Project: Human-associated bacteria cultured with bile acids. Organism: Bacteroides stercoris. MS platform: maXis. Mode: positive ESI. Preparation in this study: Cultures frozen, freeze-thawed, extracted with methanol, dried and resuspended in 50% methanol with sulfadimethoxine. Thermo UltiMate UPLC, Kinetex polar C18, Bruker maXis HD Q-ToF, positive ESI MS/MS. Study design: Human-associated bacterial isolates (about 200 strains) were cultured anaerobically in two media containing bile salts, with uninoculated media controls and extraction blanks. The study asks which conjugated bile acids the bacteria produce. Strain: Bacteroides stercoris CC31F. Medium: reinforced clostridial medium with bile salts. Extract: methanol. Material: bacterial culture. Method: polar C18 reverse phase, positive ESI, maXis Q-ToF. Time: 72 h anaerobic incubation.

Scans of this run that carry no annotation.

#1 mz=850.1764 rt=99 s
MZ           abundance
231.1691     19
230.1589     16
229.1553     100
86.0968      9

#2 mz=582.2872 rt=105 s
MZ           abundance
582.2913     46
511.2423     11
497.2180     15
465.2014     9
455.2354     34
454.2291     100
451.6505     9
435.2112     11
396.1881     12
394.1644     9
386.2398     9
378.1718     9
358.1714     19
357.1763     51
339.1633     36
325.1497     10
311.1754     11
308.1569     21
302.1200     9
301.1161     35
279.1324     17
268.1302     14
263.0965     9
244.1250     17
235.9941     9
210.1158     9
204.0631     17
187.1054     61
171.0766     12
166.0941     12
155.0811     14
148.0651     9
129.1020     17
127.0866     17
84.0780      9
84.0417      16

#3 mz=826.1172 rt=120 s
MZ           abundance
623.0335     15
622.0291     100
205.0972     16
189.0742     5
188.0710     29

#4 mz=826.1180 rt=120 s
MZ           abundance
623.0334     17
622.0292     100
540.0060     4
205.0979     13
189.0749     5
188.0710     40
146.0584     3

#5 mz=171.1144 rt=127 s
MZ           abundance
156.0876     4
153.0697     4
143.1197     4
142.0649     16
141.0596     10
126.0899     4
125.9622     4
124.1126     3
118.0688     5
117.9347     4
116.0598     14
115.0533     100
114.0908     5
114.0415     4
98.0982      27
98.0586      5
97.0568      4
97.0079      4
95.8970      3
90.9026      7
89.0372      6
84.9596      4
83.0510      4
81.0713      4
79.0000      3

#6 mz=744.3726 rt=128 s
MZ           abundance
744.3763     82
742.3787     14
741.3372     13
727.3661     28
726.3692     31
710.3650     13
691.3469     20
690.3453     100
677.8026     10
674.3500     10
673.3495     43
661.3355     34
660.3334     30
622.0230     13
582.3138     11
512.2349     23
476.2155     23
459.1809     10
458.2182     13
448.2178     12
447.2148     12
446.1969     32
436.2325     10
434.2435     10
430.2104     24
370.1230     10
324.1944     21
305.1464     10
297.1537     11
255.1227     11
253.0459     12
237.1240     19
235.0170     10
215.1421     12
130.1019     10
129.1070     13

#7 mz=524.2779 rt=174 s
MZ           abundance
509.2461     5
508.2419     17
486.2769     3
426.7093     3
426.2134     12
425.7118     59
425.2104     100
377.1839     20
376.6845     32
372.6849     3
360.6873     3
342.1797     6
245.1167     7
217.1355     7
200.1462     4
199.1440     27
172.1538     9
171.1497     74
120.0818     4
86.0953      4

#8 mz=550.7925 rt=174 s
MZ           abundance
468.2635     3
464.2879     3
400.2041     3
399.2010     8
366.2216     8
365.2171     20
338.2249     6
337.2246     25
263.1405     10
252.1354     9
245.1305     11
240.1698     5
236.1484     3
235.1451     12
231.1186     17
230.1142     100
217.1349     9
213.0864     14
183.1493     15
155.0829     11
137.0780     3
136.0762     23
133.0625     7
116.0690     4

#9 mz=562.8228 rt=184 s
MZ           abundance
555.3361     20
486.2712     15
473.2910     9
472.3000     26
464.2193     10
456.2643     17
455.2702     68
454.2226     11
453.2112     10
425.2097     12
405.2094     11
358.2108     14
355.1600     9
345.1856     8
344.1824     100
342.1785     34
341.1940     8
326.1707     12
292.1679     16
278.1683     11
247.1291     22
245.1299     20
242.1530     9
229.1562     8
229.1207     17
227.1006     62
217.1346     8
214.1375     11
200.1193     8
199.1453     28
199.1059     39
197.1270     14
171.1496     41
167.1184     10
120.0801     18
118.0870     13

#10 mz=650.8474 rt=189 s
MZ           abundance
609.3392     11
601.2637     11
595.3264     9
594.3238     26
592.8512     9
564.3032     9
560.3228     9
544.3340     10
529.3036     9
516.9785     8
389.2296     8
376.1734     9
365.2212     19
337.2305     18
331.6985     9
330.1747     9
321.1282     11
300.1893     30
261.1265     10
256.1761     9
249.1613     11
244.1271     14
231.1177     16
230.1128     100
229.1570     25
217.1490     8
214.1248     11
213.1238     55
213.0855     10
201.1250     25
173.1290     12
157.0979     13
148.0795     9
130.0495     12
127.0862     17
120.0824     27

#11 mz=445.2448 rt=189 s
MZ           abundance
430.1848     14
409.1939     15
401.1500     13
399.2109     34
397.2271     19
387.2141     11
384.2328     32
383.2295     40
371.2243     12
364.1402     12
342.2016     14
341.2039     16
316.1355     12
299.1722     14
286.1743     23
274.1279     14
264.9422     16
254.1469     12
252.1379     14
245.1319     24
235.1449     43
230.1548     12
229.1550     42
223.0779     13
217.1345     44
211.1498     23
184.0355     14
157.0855     11
155.0812     72
136.0751     100
127.0860     16
120.0843     15
110.0699     16
104.0568     11
86.0942      24
83.0507      15

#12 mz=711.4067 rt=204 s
MZ           abundance
594.3649     7
593.3552     6
584.3217     13
583.3251     45
555.3279     7
498.3228     5
497.3127     8
496.3150     48
486.2908     6
475.7931     7
473.2331     5
472.2912     7
472.2349     9
468.3197     8
455.2680     15
428.2111     6
398.2456     7
397.2464     22
369.2422     6
345.1848     22
344.1825     100
342.1819     14
338.1338     6
333.0605     10
311.0845     6
298.1789     25
280.1648     5
243.1333     6
242.1500     7
230.1274     6
229.1187     6
228.1067     9
227.1032     36
199.1077     39
101.0688     9
86.0974      22

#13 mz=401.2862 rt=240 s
MZ           abundance
401.2917     100
399.3471     12
399.0131     7
398.3436     12
396.9176     6
381.0792     10
378.1018     14
359.9148     8
359.2549     6
289.9396     7
285.9774     8
283.1351     7
282.9085     8
280.9842     14
273.0505     12
269.1336     5
247.9347     7
243.9874     5
240.8436     7
230.9107     7
229.9260     13
229.0759     10
218.9155     7
208.0775     8
181.0957     8
173.0207     5
164.0386     11
138.9662     7
138.9488     7
136.0620     7
119.0845     9
115.9647     14
114.9652     14
113.0695     8
110.0704     7
91.9807      9

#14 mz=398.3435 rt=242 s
MZ           abundance
398.3427     100
396.3336     6
395.9701     4
385.2527     5
384.0962     4
341.1863     5
338.7805     6
336.0162     4
327.9210     7
300.1169     5
297.8343     4
280.0273     6
256.8687     7
239.1086     6
237.8990     7
230.9492     5
225.9277     8
223.0890     5
218.1256     4
218.0327     8
207.0140     4
202.1098     6
192.0857     9
188.1152     8
177.9396     5
175.9118     5
164.9135     6
154.9563     6
145.0247     5
128.9536     5
86.0977      6

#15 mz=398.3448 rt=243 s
MZ           abundance
398.3435     100
352.9650     6
346.1682     8
331.1227     6
330.1418     7
321.6587     10
321.0761     12
312.9075     8
312.8913     8
311.0186     4
289.0428     7
287.1689     10
274.1586     9
248.9146     6
239.0120     10
237.1537     4
214.9098     4
183.9668     7
177.9776     16
164.9220     7
158.9643     7
157.0964     7
152.1464     7
145.0947     9
141.0056     9
115.9616     8
110.0741     9
80.9464      12

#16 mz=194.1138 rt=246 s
MZ           abundance
177.0932     7
166.1084     7
158.0604     11
150.9376     10
136.0480     27
135.0438     100
122.0209     11
107.9615     8
107.0488     62
105.0748     8
78.0427      9
77.0365      4

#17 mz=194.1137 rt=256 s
MZ           abundance
178.0822     6
165.0834     4
160.9219     7
160.0295     4
149.0786     6
140.9533     7
137.1315     4
137.0474     7
136.9566     10
136.0464     6
135.0447     100
134.0702     6
132.9712     7
122.1114     8
119.9641     7
108.9226     3
107.9554     5
107.0493     35
105.0721     7
103.0187     4
98.0610      10
90.9049      5
79.0544      4

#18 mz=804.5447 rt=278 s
MZ           abundance
804.5429     100
766.3093     11
753.8992     10
715.6185     12
715.3329     10
670.9749     11
664.7180     13
619.6159     11
540.8209     16
510.7268     10
498.8183     11
496.2410     10
481.9784     12
473.1731     11
427.0919     13
402.8605     16
385.0384     13
380.8175     11
353.2196     10
337.1506     10
324.2022     10
298.1467     13
291.1297     10
282.1339     12
221.1300     10
195.0757     11
190.9276     12
186.0769     12
174.1314     10
171.0714     15
165.1316     25
155.0823     11
129.1043     13
121.0813     12
91.0526      12
85.0258      11

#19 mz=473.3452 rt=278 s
MZ           abundance
473.3481     100
456.1082     7
454.9168     5
417.2641     12
404.9101     9
389.0697     6
385.9347     7
384.9700     6
371.0266     6
364.9961     8
354.9335     9
354.8620     6
343.0148     8
321.1078     9
308.1073     5
278.9020     8
234.9248     7
232.8650     5
230.8997     8
228.8927     5
204.9059     5
203.0674     10
200.9504     6
196.1379     7
173.0977     9
152.0580     8
144.9597     6
141.1115     9
135.0019     8
128.9514     7

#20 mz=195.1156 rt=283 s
MZ           abundance
193.0944     7
180.9301     9
179.0857     8
177.0978     10
163.0254     12
152.1037     5
138.8901     11
136.0467     33
135.0436     75
128.0729     8
120.9947     8
108.0494     9
107.0492     100
98.0577      20
95.0478      8

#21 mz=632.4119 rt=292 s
MZ           abundance
483.2644     6
466.2539     7
465.2521     29
447.2428     18
432.2803     4
431.2769     20
410.7586     5
374.2796     7
373.2742     21
357.2693     6
356.2681     34
355.2638     100
337.2508     3
319.2425     3

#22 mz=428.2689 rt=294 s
MZ           abundance
411.2215     4
373.2762     6
357.2667     4
356.2674     32
355.2626     100
247.1703     3
245.1527     5
213.1644     4

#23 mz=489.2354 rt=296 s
MZ           abundance
489.2291     22
484.3093     10
484.2636     10
483.2562     18
466.2574     14
465.2519     100
456.2513     11
454.2622     26
453.2539     63
451.2484     15
448.2480     14
447.2409     66
435.2330     10
434.2438     10
434.1770     13
432.2763     16
431.2731     79
430.2328     9
429.2359     25
411.7437     13
411.2193     16
356.2621     10
339.1661     10
337.2607     17
309.2570     9
279.0945     11
251.1876     13
237.0166     9
228.1836     10
227.1760     17
213.1636     15
194.1023     11
179.0354     11
145.1036     10
82.9456      19
80.9483      59

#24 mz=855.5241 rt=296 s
MZ           abundance
855.5284     100
851.5375     5
816.3529     6
778.2778     7
765.9070     5
680.8407     5
651.9018     4
651.8183     5
651.3907     6
583.2115     6
530.2554     7
526.2405     5
500.9107     6
466.2551     15
465.2550     74
453.2616     20
449.2398     7
448.2498     10
447.2417     62
432.2715     7
431.2816     19
402.8598     4
383.2689     6
355.2557     7
303.9532     5
244.0905     5
240.1434     5
219.1292     8
188.1014     6
183.0740     6
172.1153     8
171.0714     5
169.1321     5
158.9671     5
155.0811     4
101.0741     4

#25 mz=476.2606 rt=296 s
MZ           abundance
467.2592     6
466.2509     16
465.2515     38
448.2486     27
447.2416     51
446.7202     7
437.2687     8
433.2789     12
432.2848     25
431.2752     7
430.7138     9
429.2227     6
412.1368     6
411.2340     11
357.2672     10
356.2639     24
355.2620     100
354.9348     8
337.2452     6
336.0832     6
319.1831     7
286.9921     7
265.0230     7
250.1790     10
249.1868     7
248.1724     9
241.1911     8
236.9017     8
213.1707     12
205.1258     8
173.1348     8
135.0834     8
129.0729     7
109.0998     9
105.0710     5
95.0831      6

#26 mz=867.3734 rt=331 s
MZ           abundance
849.8292     3
804.9442     4
766.7331     3
722.7076     3
717.0928     4
703.7847     4
633.9796     4
539.9346     5
531.1240     4
521.1605     4
512.7372     6
468.2389     4
467.2267     4
457.0048     4
455.1683     30
454.1722     22
453.2747     7
453.1672     100
453.0175     4
450.8531     3
447.9315     6
437.2105     6
411.2048     4
394.9896     4
387.2187     3
339.0067     3
300.1597     5
294.9440     5
291.8885     4
153.0547     3
82.0645      4

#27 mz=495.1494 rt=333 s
MZ           abundance
453.2523     6
448.2569     5
443.8423     4
439.1994     9
438.1970     23
437.1930     100
435.1079     4
432.9013     6
429.2350     6
384.8835     6
359.9465     6
359.2460     6
316.7977     4
302.9325     6
279.2780     8
275.0903     5
267.9184     8
233.0368     5
227.9712     9
225.1644     5
223.0962     4
218.8670     6
214.0160     7
185.9520     5
180.9319     5
158.9656     10
129.1026     5
128.9544     5
83.0596      17

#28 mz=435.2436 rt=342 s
MZ           abundance
435.2386     57
432.2734     65
420.1342     49
413.3120     77
342.9978     49
326.9214     32
309.3861     42
309.0335     55
303.1184     66
301.0869     63
282.8559     52
252.0860     100
235.1653     46
232.9068     49
199.0340     71
198.1068     51
178.9069     65
120.0654     63

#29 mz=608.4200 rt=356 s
MZ           abundance
467.2715     11
450.2625     8
449.2590     20
432.2461     4
431.2477     15
412.2733     5
359.2880     4
358.2831     27
357.2788     100
339.2682     5
275.1995     4
201.1639     4

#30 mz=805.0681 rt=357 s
MZ           abundance
434.2968     4
433.2925     16
416.2859     23
415.2824     100

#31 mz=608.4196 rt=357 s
MZ           abundance
599.9113     3
467.2733     8
450.2606     7
449.2561     22
432.2511     3
431.2490     15
421.2732     4
412.2761     3
403.2690     4
358.2822     20
357.2802     100
339.2695     6
215.1794     4
201.1647     4

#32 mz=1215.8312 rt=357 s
MZ           abundance
830.5583     4
829.5569     20
826.5469     3
825.5488     17
824.5434     50
823.5395     100
437.2664     11
432.2569     3
431.2576     9

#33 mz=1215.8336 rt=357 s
MZ           abundance
830.5647     7
829.5557     24
826.5511     4
825.5451     15
824.5427     49
823.5393     100
437.2647     16
431.2539     5

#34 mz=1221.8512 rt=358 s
MZ           abundance
831.5671     12
830.5588     56
829.5557     100
827.5421     3
826.5558     4
825.5464     14
824.5404     15
823.5443     4
438.2701     12
437.2644     45

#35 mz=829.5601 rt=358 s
MZ           abundance
829.5583     36
827.5318     7
825.5475     3
758.5357     3
455.2781     5
439.2660     4
439.2176     3
438.2639     26
437.2634     100
437.1963     21
435.2503     4
416.2930     5
415.2796     14
357.2809     4
233.1477     4

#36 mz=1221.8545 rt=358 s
MZ           abundance
1197.2985    3
832.5592     4
831.5627     16
830.5597     56
829.5538     100
827.5411     7
826.5474     7
825.5377     13
824.5418     16
823.5378     5
438.2691     18
437.2635     66
435.2485     4

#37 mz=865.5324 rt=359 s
MZ           abundance
824.5502     6
823.5157     6
817.0972     3
765.3668     3
635.8577     5
622.3675     3
618.3774     3
563.2324     6
541.2495     3
505.2502     4
495.2442     6
476.2422     7
475.2403     39
474.2392     14
473.2404     100
472.6989     5
438.2670     7
437.2601     12
415.2875     8
386.8596     6
213.1573     3
82.9450      18
80.9473      11

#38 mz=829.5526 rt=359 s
MZ           abundance
829.5504     9
825.5594     4
745.1730     3
531.1904     3
439.2753     9
438.2690     38
438.2004     5
437.2648     100
437.1949     21
436.9775     4
435.2488     5
431.2561     5
416.2906     5
415.2837     6
341.1781     3
339.2909     4
125.0960     3

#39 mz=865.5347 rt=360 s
MZ           abundance
845.4851     3
842.5077     4
834.5135     3
829.5611     5
824.5353     3
799.2758     4
733.1675     3
729.1343     3
655.1933     6
654.3476     4
634.9069     3
627.1348     3
595.1154     4
573.2561     3
561.1987     4
495.2448     5
476.2358     4
475.2324     16
474.2426     29
473.3350     3
473.2397     100
467.2772     3
439.2821     6
438.2674     7
437.2699     17
432.2397     5
423.6628     4
415.2885     5
344.9672     4
328.0948     3
300.1281     4
270.9739     3
201.1225     4
82.9441      6
80.9474      15

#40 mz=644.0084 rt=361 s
MZ           abundance
644.0088     10
641.1355     10
615.1550     9
610.1238     10
601.2033     9
599.2664     9
591.3779     10
583.2363     11
579.1979     11
576.2879     16
574.2420     10
558.8951     12
512.0988     10
505.2476     10
500.2310     9
495.2482     10
473.2366     9
469.7503     11
456.2772     10
443.7142     13
438.2620     13
437.2623     100
431.2353     9
431.1270     12
413.2010     8
348.8171     9
342.9225     10
322.8916     11
309.0716     17
271.0577     12
252.1602     8
251.1264     13
234.9357     10
166.0930     18
146.9798     10
128.9566     16
